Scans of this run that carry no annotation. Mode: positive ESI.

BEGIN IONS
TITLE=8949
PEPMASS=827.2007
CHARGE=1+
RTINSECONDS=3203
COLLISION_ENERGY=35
270.985 95
291.035 7
301.171 26
309.097 5
313.156 5
463.165 5
519.052 100
549.150 40
579.182 19
740.923 4
809.242 8
END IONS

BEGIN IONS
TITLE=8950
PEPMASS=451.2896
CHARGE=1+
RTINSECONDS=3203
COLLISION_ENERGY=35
287.114 16
289.138 4
311.228 4
319.261 10
329.232 7
337.051 12
349.051 15
360.162 11
387.197 12
393.431 15
394.409 5
399.926 8
407.132 100
408.236 9
409.678 24
415.165 11
417.481 5
418.833 8
421.183 6
423.318 26
425.862 11
433.196 96
435.535 10
442.879 9
END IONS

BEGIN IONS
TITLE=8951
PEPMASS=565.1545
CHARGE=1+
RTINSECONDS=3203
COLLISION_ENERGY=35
271.110 100
317.139 9
433.012 46
END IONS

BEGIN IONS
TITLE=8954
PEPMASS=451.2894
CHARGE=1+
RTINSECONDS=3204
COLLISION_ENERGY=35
189.171 7
248.166 15
257.082 7
266.255 9
277.339 15
279.094 5
289.072 11
290.140 7
291.235 6
293.116 5
297.313 7
298.074 5
307.273 9
317.204 36
317.953 5
327.175 17
333.247 5
345.148 5
347.120 20
363.223 11
366.306 6
377.182 18
380.959 6
385.713 11
393.302 42
396.954 9
407.304 73
409.176 6
415.111 20
420.331 6
423.412 9
427.371 4
433.188 100
434.269 22
436.287 7
451.287 33
END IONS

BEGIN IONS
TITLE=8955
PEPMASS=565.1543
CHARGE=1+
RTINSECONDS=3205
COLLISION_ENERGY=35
271.062 100
317.147 7
433.006 44
END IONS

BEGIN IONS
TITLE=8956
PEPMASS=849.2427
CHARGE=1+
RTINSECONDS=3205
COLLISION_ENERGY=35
270.997 51
313.058 6
433.125 8
519.133 100
565.044 6
583.097 6
601.223 5
786.691 6
787.293 7
813.213 5
830.600 4
831.234 34
END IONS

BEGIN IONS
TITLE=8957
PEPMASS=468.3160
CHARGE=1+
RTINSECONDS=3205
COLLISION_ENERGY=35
189.871 5
205.108 5
212.163 6
219.069 6
252.177 6
268.296 6
288.142 16
289.111 26
290.259 10
301.041 5
303.160 53
304.218 5
307.255 6
324.083 4
334.041 5
339.160 6
376.113 5
378.842 7
381.165 6
382.673 4
389.361 15
390.230 5
391.353 20
395.211 4
396.269 5
403.211 15
403.926 11
408.141 4
409.169 12
423.474 29
424.222 47
435.373 5
437.290 11
438.443 6
450.179 100
451.247 60
END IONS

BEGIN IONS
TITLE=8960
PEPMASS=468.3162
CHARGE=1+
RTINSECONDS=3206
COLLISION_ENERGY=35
173.042 7
234.276 5
253.201 7
260.948 6
270.143 7
272.013 9
289.036 15
293.160 5
296.132 9
299.825 9
301.115 6
303.046 60
307.306 6
309.152 5
318.276 14
343.384 5
376.224 6
382.121 11
390.214 8
401.282 6
403.256 22
406.449 5
408.223 5
409.264 11
410.297 26
423.711 22
425.355 5
426.061 5
432.449 8
435.344 6
436.055 8
446.237 15
450.300 100
451.220 48
453.320 8
459.723 11
END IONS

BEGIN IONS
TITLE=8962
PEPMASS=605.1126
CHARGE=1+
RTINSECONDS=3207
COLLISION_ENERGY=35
271.114 100
519.104 7
END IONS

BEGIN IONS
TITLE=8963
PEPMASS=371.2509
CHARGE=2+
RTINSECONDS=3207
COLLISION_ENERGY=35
112.642 8
133.025 25
167.011 6
176.515 15
177.189 14
203.130 4
209.132 7
220.977 14
239.255 9
240.301 5
265.081 6
280.458 6
283.200 5
293.350 8
301.213 7
321.097 8
329.226 4
339.234 4
341.068 28
343.400 6
344.987 4
353.231 100
354.183 4
358.265 6
388.219 5
402.318 8
446.350 7
END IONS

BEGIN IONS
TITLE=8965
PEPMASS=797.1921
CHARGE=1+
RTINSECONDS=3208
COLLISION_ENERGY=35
261.168 5
271.059 93
433.184 4
519.081 100
548.658 4
549.291 9
779.187 5
END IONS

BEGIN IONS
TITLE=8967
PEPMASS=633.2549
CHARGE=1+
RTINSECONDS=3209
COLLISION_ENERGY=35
597.326 32
615.242 100
END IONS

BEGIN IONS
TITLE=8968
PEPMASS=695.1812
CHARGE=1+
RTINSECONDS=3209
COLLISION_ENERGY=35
301.087 34
315.084 100
562.507 5
563.181 64
609.070 5
676.235 6
677.220 6
END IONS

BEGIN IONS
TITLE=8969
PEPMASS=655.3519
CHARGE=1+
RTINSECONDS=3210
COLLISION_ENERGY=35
271.068 37
272.147 25
272.975 44
274.180 22
305.156 14
337.930 11
338.930 14
352.081 23
359.200 13
363.313 12
407.199 31
439.997 14
457.959 28
472.101 17
473.014 17
473.654 16
474.266 21
475.258 35
479.156 65
490.956 16
492.281 16
521.195 30
522.167 12
523.234 30
536.875 16
555.014 15
593.616 17
602.314 14
609.514 14
611.273 58
612.200 15
619.306 43
620.047 14
625.048 13
628.281 12
637.173 100
END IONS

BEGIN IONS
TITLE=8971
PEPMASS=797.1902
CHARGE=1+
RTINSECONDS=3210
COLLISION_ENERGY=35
261.124 5
271.080 96
519.112 100
549.210 13
END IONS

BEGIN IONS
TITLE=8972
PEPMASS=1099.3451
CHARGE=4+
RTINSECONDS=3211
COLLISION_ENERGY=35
563.419 11
691.499 6
818.268 7
822.417 11
893.487 18
966.405 10
980.427 22
981.396 4
988.248 6
1015.382 9
1016.020 4
1053.088 51
1072.213 33
1132.916 74
1138.864 32
1162.001 10
1167.880 64
1185.568 40
1191.422 21
1226.922 24
1234.591 5
1235.267 48
1237.443 11
1278.007 100
1326.981 42
1364.546 66
1365.221 19
1407.232 66
1407.926 10
END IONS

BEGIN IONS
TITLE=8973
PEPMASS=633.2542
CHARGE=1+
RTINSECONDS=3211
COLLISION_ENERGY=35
597.319 36
615.255 100
END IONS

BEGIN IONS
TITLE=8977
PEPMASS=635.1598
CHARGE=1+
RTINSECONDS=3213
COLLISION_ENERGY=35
255.072 100
301.157 7
417.125 5
503.070 93
549.152 5
598.332 12
599.361 4
616.274 27
617.156 10
END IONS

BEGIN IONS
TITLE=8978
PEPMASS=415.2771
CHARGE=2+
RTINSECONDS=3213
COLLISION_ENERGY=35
133.040 12
147.037 55
190.931 6
192.401 16
209.118 9
214.435 34
236.605 92
255.133 5
258.590 54
271.196 8
280.552 54
302.525 46
324.438 42
327.315 6
334.023 8
343.209 5
355.244 7
357.323 7
366.859 10
369.176 6
371.268 5
383.256 9
384.891 12
396.919 14
397.525 13
406.739 27
490.346 23
534.255 68
578.444 100
592.160 7
605.063 5
622.396 76
636.412 9
666.410 62
680.547 9
710.266 36
END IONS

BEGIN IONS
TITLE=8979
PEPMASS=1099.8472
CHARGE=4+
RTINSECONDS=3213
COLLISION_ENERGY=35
563.409 10
691.458 9
785.344 4
818.353 8
822.429 11
893.449 15
894.463 4
966.477 11
980.574 26
981.593 9
1015.397 14
1053.241 33
1071.963 12
1072.651 15
1129.449 8
1132.268 7
1132.942 80
1138.859 21
1162.025 5
1167.980 85
1185.628 49
1191.671 28
1226.974 16
1227.839 9
1235.343 52
1237.557 7
1268.736 4
1278.153 100
1327.098 48
1327.857 10
1364.826 90
1407.455 71
END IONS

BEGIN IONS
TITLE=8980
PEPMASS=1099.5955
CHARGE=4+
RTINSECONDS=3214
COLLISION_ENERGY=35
563.458 10
691.402 10
785.182 5
818.302 11
822.505 15
823.581 6
893.457 15
966.930 5
980.411 31
981.547 4
1015.369 21
1016.141 5
1053.130 37
1072.140 24
1132.819 93
1138.749 21
1139.498 5
1161.915 14
1168.033 62
1185.537 49
1191.593 40
1226.943 15
1235.212 52
1237.760 7
1238.749 4
1278.005 88
1327.074 48
1364.664 100
1407.316 79
END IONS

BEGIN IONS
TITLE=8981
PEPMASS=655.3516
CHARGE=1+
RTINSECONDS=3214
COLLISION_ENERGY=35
263.194 9
271.126 25
272.234 27
272.965 33
274.062 28
275.192 15
299.303 8
303.197 10
317.101 13
325.907 10
351.782 22
359.398 12
363.069 18
407.247 32
425.510 9
457.242 22
457.941 21
473.130 10
475.391 15
479.238 23
493.401 16
501.124 10
511.303 11
520.201 16
521.178 17
523.119 41
565.248 26
566.884 12
569.227 16
611.313 36
619.339 31
620.168 11
623.912 12
627.446 16
637.125 100
637.993 13
END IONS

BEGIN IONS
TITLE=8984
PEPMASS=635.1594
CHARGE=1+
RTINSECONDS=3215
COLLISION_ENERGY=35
255.100 86
256.135 83
418.176 5
503.298 47
504.108 100
550.164 7
618.336 5
END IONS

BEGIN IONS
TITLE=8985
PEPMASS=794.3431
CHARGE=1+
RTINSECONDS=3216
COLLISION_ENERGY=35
271.026 100
272.106 34
301.099 10
433.029 15
434.193 7
519.178 57
520.193 56
522.113 9
546.286 16
573.540 8
614.370 7
616.866 5
625.535 6
630.226 11
632.345 22
647.347 4
653.489 6
680.627 5
694.672 9
696.290 12
744.291 49
750.193 8
758.516 6
760.281 7
762.243 4
774.725 5
776.206 67
END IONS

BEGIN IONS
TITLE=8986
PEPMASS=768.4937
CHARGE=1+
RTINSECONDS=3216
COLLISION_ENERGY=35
235.050 10
239.198 9
265.130 14
278.913 9
296.323 9
302.126 14
309.060 26
323.029 31
341.256 8
353.179 14
366.980 23
383.928 8
385.207 39
411.089 28
425.057 11
429.275 41
455.039 7
468.451 20
469.087 26
473.363 25
485.052 100
512.414 8
513.077 28
516.985 10
530.320 7
556.986 10
627.025 7
635.763 7
638.186 7
679.916 7
697.101 13
724.290 7
727.934 8
732.527 25
749.709 8
750.407 22
END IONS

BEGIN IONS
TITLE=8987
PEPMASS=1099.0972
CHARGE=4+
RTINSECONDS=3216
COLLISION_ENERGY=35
563.340 11
691.532 8
818.275 11
822.335 10
893.504 17
894.515 4
966.551 5
980.498 26
981.599 5
1015.548 19
1053.215 37
1072.319 32
1132.766 51
1133.443 26
1138.900 24
1161.863 8
1167.995 45
1185.641 38
1191.498 20
1226.994 18
1235.241 37
1237.762 9
1278.045 100
1279.333 5
1327.100 54
1364.851 89
1407.469 72
END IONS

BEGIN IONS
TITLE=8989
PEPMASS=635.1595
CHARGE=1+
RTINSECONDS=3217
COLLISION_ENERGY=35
255.092 74
256.081 75
418.149 7
503.228 31
504.141 100
550.083 5
END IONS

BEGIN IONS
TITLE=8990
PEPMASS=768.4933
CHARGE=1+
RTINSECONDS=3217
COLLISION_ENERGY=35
221.119 10
234.808 9
253.190 7
265.298 11
278.930 7
301.139 12
301.951 15
309.135 27
322.936 24
327.218 19
341.151 20
353.014 16
367.019 48
383.182 7
385.292 30
407.166 8
410.957 58
425.069 43
429.319 36
454.749 9
468.928 27
473.321 34
485.084 100
486.156 16
513.042 20
517.269 11
549.680 11
592.294 8
606.174 13
615.329 7
636.049 11
697.031 9
710.428 23
723.158 10
732.974 15
750.375 21
END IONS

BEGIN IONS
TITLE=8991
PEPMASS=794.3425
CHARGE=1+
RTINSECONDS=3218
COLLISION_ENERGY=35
271.138 79
272.186 30
273.136 5
434.104 10
447.322 4
476.428 5
506.305 5
519.108 29
520.208 92
522.329 4
524.210 4
528.149 8
546.181 12
600.371 4
614.216 13
632.109 7
671.366 7
673.503 4
708.359 7
718.935 6
728.081 7
729.534 10
740.610 5
744.202 25
747.747 16
750.538 17
758.118 11
762.213 24
776.172 100
776.857 5
END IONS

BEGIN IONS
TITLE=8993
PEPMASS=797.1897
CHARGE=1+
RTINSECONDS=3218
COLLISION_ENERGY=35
261.189 6
271.037 100
272.093 50
313.193 5
519.227 64
520.168 74
549.218 6
550.246 11
780.325 6
END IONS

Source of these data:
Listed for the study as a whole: Petroselinum crispum, blank sample
MS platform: LTQ-FT (Thermo Fisher Scientific)
Sample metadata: organism: Petroselinum crispum; tissue: shoot; treatment: greenhouse grown; cultivar: Paramount
Title: LC-MS analysis of parsley
